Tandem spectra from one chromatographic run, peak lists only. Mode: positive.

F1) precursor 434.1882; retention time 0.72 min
102.0634 11
108.9330 4
133.0636 7
146.0110 5
155.0807 5
160.0672 6
169.0953 6
178.1673 4
215.0883 4
229.0933 4
252.9281 6
261.1105 6
262.0686 7
284.1550 4
292.0816 4
292.9171 5
297.0605 5
299.1242 7
306.1345 7
316.1418 5
319.1339 7
329.0834 5
334.1944 7
336.1708 4
349.1340 7
379.0842 5
392.1906 4
401.9607 9
404.0565 4
432.2268 6
434.1902 100

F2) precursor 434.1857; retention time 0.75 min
147.0787 16
159.0643 5
180.0107 7
196.1111 9
201.0643 14
203.1025 13
235.0896 9
237.1334 8
247.1371 9
261.0893 12
263.1843 6
267.1911 6
271.9275 7
272.1343 7
272.1711 7
285.9777 11
299.9779 7
309.0766 6
311.8188 11
315.1902 7
316.1517 6
316.1829 14
335.1976 9
339.2011 8
345.1809 6
354.8267 8
365.8324 5
368.3314 7
370.2437 6
376.1750 7
376.8981 10
392.1792 20
417.0102 8
434.1861 100

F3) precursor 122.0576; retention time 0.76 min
113.0441 11
122.0585 100

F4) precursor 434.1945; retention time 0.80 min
103.0366 7
150.0644 5
154.9365 7
169.0969 19
179.0361 6
182.1273 7
188.0291 8
201.0731 10
201.1238 5
203.0867 6
217.0793 8
226.1262 5
246.1286 6
250.0783 6
252.0932 5
263.0334 5
269.1275 12
277.0782 7
277.8474 8
289.1691 11
304.1093 8
319.1339 6
323.1596 10
324.1524 5
345.1321 8
353.1052 7
370.9370 13
374.1769 6
377.0248 5
392.1762 10
394.1843 5
400.8542 9
404.8625 7
416.1785 13
432.1898 6
434.1895 100

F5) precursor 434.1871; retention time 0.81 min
83.0209 6
101.1152 10
132.9914 9
143.0291 8
153.0408 6
155.1171 9
159.0631 8
163.0235 6
193.9677 7
200.1226 7
201.0685 22
202.0969 8
209.0112 7
221.1047 11
235.0540 6
238.1178 6
247.0470 6
268.0360 6
268.1786 9
270.1228 8
281.0147 8
284.1522 7
289.1674 10
306.1337 8
321.2484 8
323.1646 8
349.9711 6
375.1556 8
392.1910 11
393.1758 6
395.1680 6
406.1856 6
408.4615 8
414.1355 6
427.9033 6
434.1862 100

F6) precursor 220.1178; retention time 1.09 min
87.0796 4
90.0549 49
116.0325 14
121.0208 7
124.0756 4
132.1062 6
136.0712 4
142.0859 6
171.0953 6
173.1363 7
184.0991 8
198.0921 4
202.1093 29
210.0408 6
214.9342 5
217.1054 11
218.1123 9
220.1198 100

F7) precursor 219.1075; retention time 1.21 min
125.9821 6
131.0363 9
136.9836 6
140.9830 6
193.0644 5
194.9491 6
213.0078 6
214.9307 5
217.0529 4
217.1041 100
219.1070 42

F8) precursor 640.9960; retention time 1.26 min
189.0389 91
205.2365 52
227.9962 89
246.9161 52
253.0078 55
317.9909 52
333.0008 50
343.0915 59
351.1714 39
355.9727 39
358.2678 100
391.9587 48
395.8998 70
395.9475 41
417.9603 41
429.0721 57
460.1714 50
526.9344 41
559.9110 48
561.8502 45
617.9753 48
622.0239 50
630.9719 61

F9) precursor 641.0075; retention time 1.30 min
142.9508 100
204.0837 67
206.9700 51
225.9402 81
235.0710 79
257.0744 42
329.0161 81
351.7527 67
374.9556 58
463.0528 42
474.3989 65
496.7824 53
502.0110 40
562.8588 47
576.0115 40
581.1907 60
582.0192 49
582.5339 81
602.0242 81
617.9005 40
622.0176 47
638.9693 44
639.2206 63

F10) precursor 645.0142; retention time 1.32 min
138.0688 30
214.8907 28
271.0878 42
337.1165 35
339.2059 29
340.9839 37
355.0304 28
356.0969 44
356.8444 20
359.1408 29
431.8618 22
469.7837 40
482.7896 22
494.9688 30
528.9493 42
582.0071 42
589.1946 31
602.0326 21
641.5260 70
645.0051 100

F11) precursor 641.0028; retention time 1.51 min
188.9545 37
194.0063 23
196.9214 28
218.0468 22
264.9189 31
314.9552 28
333.9795 29
346.9276 32
379.8135 32
420.9023 24
444.9570 37
456.3657 37
481.1356 37
498.3759 29
511.5416 40
513.9482 29
516.3217 26
521.0264 24
522.8130 26
538.0093 26
544.9624 35
562.0139 62
569.0580 28
582.0074 31
599.9712 35
602.0195 54
621.9658 23
622.0411 28
638.3249 29
641.0066 100

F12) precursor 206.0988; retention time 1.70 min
115.0531 9
118.0664 16
133.0830 8
142.0618 5
143.0757 6
144.0804 22
146.0608 47
170.0601 9
188.0712 100
189.0749 23
206.1009 7

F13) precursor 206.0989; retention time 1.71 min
117.0751 5
118.0652 6
143.0748 5
144.0775 9
146.0599 20
185.0191 4
188.0714 100
189.0741 19

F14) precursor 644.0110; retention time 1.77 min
84.0420 3
206.9189 4
226.0533 2
226.0941 3
281.1125 3
299.0157 3
308.9404 2
337.2112 2
374.8979 3
375.1379 2
398.4309 4
409.0169 2
474.5191 3
527.6938 2
565.5815 4
571.6617 3
599.1104 2
601.9766 2
602.0209 8
603.0271 6
604.0150 2
628.8942 3
641.0076 14
641.8169 3
644.0117 100

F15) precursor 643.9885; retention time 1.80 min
145.0549 30
160.9240 25
189.9400 15
227.9543 26
233.9971 19
240.0040 22
244.0223 15
250.9780 22
322.0390 20
325.0333 14
343.1947 16
361.8209 30
385.0143 23
393.9809 15
398.9640 17
439.0435 15
442.1850 16
464.9738 30
498.1052 16
503.0084 20
524.0598 23
562.1996 16
563.8972 19
589.1198 22
600.5511 15
602.0236 100
603.0316 23
617.9711 18
618.9841 16
622.0431 17
626.2209 16
629.3022 26
640.9537 23
641.0088 67
641.4868 25
641.5233 23

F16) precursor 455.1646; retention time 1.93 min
120.0474 11
126.0577 9
148.0637 13
149.0727 8
167.0414 9
167.0906 11
178.0342 15
185.1673 9
191.0329 7
191.1787 10
194.0918 7
202.1132 12
268.0873 9
277.0929 11
300.0787 8
304.1631 12
307.0855 12
307.1232 7
311.0544 9
312.1483 11
325.0984 100
326.0971 22
327.1051 7
358.1704 8
365.9682 9
367.7066 8
379.1759 9
396.0064 7
406.7191 8
407.2285 9
413.8813 7
430.2788 9
437.1538 10
438.1364 8
452.2306 8
455.1671 19

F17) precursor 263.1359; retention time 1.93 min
84.0471 8
97.0279 7
105.0652 7
133.0988 7
143.1152 8
156.9756 5
161.0929 6
183.1144 7
203.0570 8
207.1114 4
225.0235 7
227.1336 8
234.0002 5
240.0869 7
251.0967 6
256.1203 8
261.0462 7
261.1294 100
263.1375 42

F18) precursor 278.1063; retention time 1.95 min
78.0148 22
84.0446 21
86.0974 38
132.0998 22
149.0233 34
166.0884 24
173.0031 22
176.9953 36
187.0882 21
218.1008 28
221.0278 22
223.0430 23
240.9512 16
251.0843 27
273.1318 17
275.1074 30
276.1149 100
276.1504 37

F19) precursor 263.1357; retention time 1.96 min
261.1315 100
263.1358 23

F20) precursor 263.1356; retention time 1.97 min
261.1305 100
263.1353 31

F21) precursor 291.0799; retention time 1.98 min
102.0570 8
136.0401 6
151.0282 6
152.9866 4
156.9707 4
163.0287 4
165.1279 5
173.0139 4
177.0461 6
182.0771 5
189.0325 5
189.1258 5
195.0615 7
207.0544 16
208.1136 5
213.1250 6
221.0746 5
221.9216 7
231.0823 19
232.0853 5
245.0669 6
245.0897 5
245.1496 5
249.0415 12
251.0810 5
260.9441 5
263.0833 6
265.0941 12
266.1033 4
272.1606 5
289.0881 100
291.0791 49

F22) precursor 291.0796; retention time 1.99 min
86.1003 11
117.0541 6
120.0838 11
129.0749 5
133.0188 8
159.0302 5
161.0132 7
163.0033 5
176.9825 10
195.0532 14
201.0366 5
204.1038 5
207.0407 5
211.9125 5
216.9729 6
221.0147 5
221.0718 14
227.1977 6
231.0834 5
233.0213 5
233.0684 6
245.1042 8
246.0605 4
247.0804 5
248.0366 5
249.0438 9
251.0822 10
265.0934 9
271.0702 7
273.0914 6
275.0212 4
276.1465 4
284.9161 5
289.0496 5
289.0877 99
291.0803 100

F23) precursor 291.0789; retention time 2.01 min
86.0959 9
113.0624 5
115.0056 5
133.0186 7
139.8442 5
151.0278 6
163.0282 6
177.9898 5
181.0365 5
183.1520 4
203.0613 5
204.8914 4
207.0509 4
211.0005 4
221.0678 10
222.0262 8
223.0173 4
231.0847 10
239.0792 9
251.0756 4
265.0957 7
273.0782 4
289.0885 100
291.0792 74

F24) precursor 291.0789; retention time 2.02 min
159.0711 5
249.0473 4
265.0998 4
289.0889 100
291.0817 54

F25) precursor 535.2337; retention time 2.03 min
84.0813 6
110.0709 4
142.1192 7
195.0623 7
203.1020 14
204.0966 7
229.1157 5
261.1293 12
297.0926 100
298.0946 22
299.0896 11
319.1340 13
323.0918 6
337.2056 7
358.9629 5
390.1994 7
470.1911 5
502.1505 6
515.2621 6
526.7065 4
527.7132 6
532.1200 4
532.2573 11
533.3458 4

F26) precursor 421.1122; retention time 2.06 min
102.0552 10
120.0654 7
129.0995 9
130.1051 6
136.0677 7
148.0615 9
156.0721 9
158.9294 11
162.0769 9
177.1120 6
188.0092 9
195.0588 14
207.0607 9
228.0473 10
233.1523 14
238.1179 9
239.0838 16
243.0389 8
247.1307 6
254.1867 9
260.2581 6
264.1028 7
273.0425 10
274.1631 5
276.1327 8
284.1273 7
292.1286 8
311.1216 8
324.8927 9
355.9194 7
364.7254 11
380.0031 9
412.2187 9
421.1109 100

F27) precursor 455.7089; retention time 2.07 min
100.0759 6
116.0648 9
166.0632 7
167.0407 6
174.0560 8
219.0502 5
251.0112 5
255.1469 14
256.7156 5
264.1743 8
270.1624 10
283.1327 6
292.0623 6
304.1757 6
308.9177 6
317.6765 7
329.0772 6
334.6902 9
367.6926 8
368.3772 9
374.0749 6
381.2119 7
383.1051 5
384.7024 18
384.7266 20
385.2379 16
398.6986 7
400.8624 8
406.6790 9
406.7261 100
407.2180 34
412.2410 7
437.1095 8
438.1729 6
448.1932 7
455.7112 32

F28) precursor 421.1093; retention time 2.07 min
116.0735 5
120.0597 9
131.0084 5
145.0205 4
148.0629 12
178.0870 4
190.0146 4
221.0758 6
233.1525 6
235.0510 5
237.0616 6
241.0320 6
243.1078 5
244.1270 5
245.0934 4
246.0757 4
247.0852 4
270.1856 5
272.1540 4
279.0707 5
285.1288 5
288.1261 5
289.0717 4
293.0806 6
298.1774 5
302.1382 4
319.1569 4
340.9801 6
357.1681 7
361.9949 5
362.9425 5
363.0151 5
385.1962 5
416.8465 4
419.2112 5
421.1137 100

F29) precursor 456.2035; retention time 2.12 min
116.0723 19
135.0813 10
150.0203 9
150.0901 13
151.1226 11
157.1102 10
167.0462 11
168.9746 9
192.1018 9
210.0231 9
217.0616 10
235.1092 11
239.1057 10
243.1673 12
269.1423 9
285.1301 9
304.1324 9
315.6756 10
322.0680 13
336.1881 12
345.1654 9
357.0643 15
377.2064 9
378.1909 11
385.2002 35
385.7122 15
386.2038 15
393.1610 9
398.7002 9
406.7180 32
407.1609 10
407.2118 100
407.7209 23
408.2194 21
410.7063 11
456.2052 59

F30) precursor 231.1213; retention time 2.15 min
86.0959 10
102.0572 7
129.0982 6
138.9650 9
207.9330 7
227.1382 8
231.1245 100

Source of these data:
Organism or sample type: Homo sapiens
Mass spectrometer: maXis impact HD
Study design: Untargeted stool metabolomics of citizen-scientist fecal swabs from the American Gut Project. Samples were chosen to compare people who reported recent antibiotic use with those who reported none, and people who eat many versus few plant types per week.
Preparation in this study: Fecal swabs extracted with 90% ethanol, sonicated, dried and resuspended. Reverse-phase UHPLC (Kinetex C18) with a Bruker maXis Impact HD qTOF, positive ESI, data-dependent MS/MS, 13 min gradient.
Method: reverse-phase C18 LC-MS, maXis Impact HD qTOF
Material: stool (fecal swab)
Extract: 90% ethanol-water
Title: American Gut Phase 1 - Metabolomics
Tags: human, stool, fecal, metabolome
Accession: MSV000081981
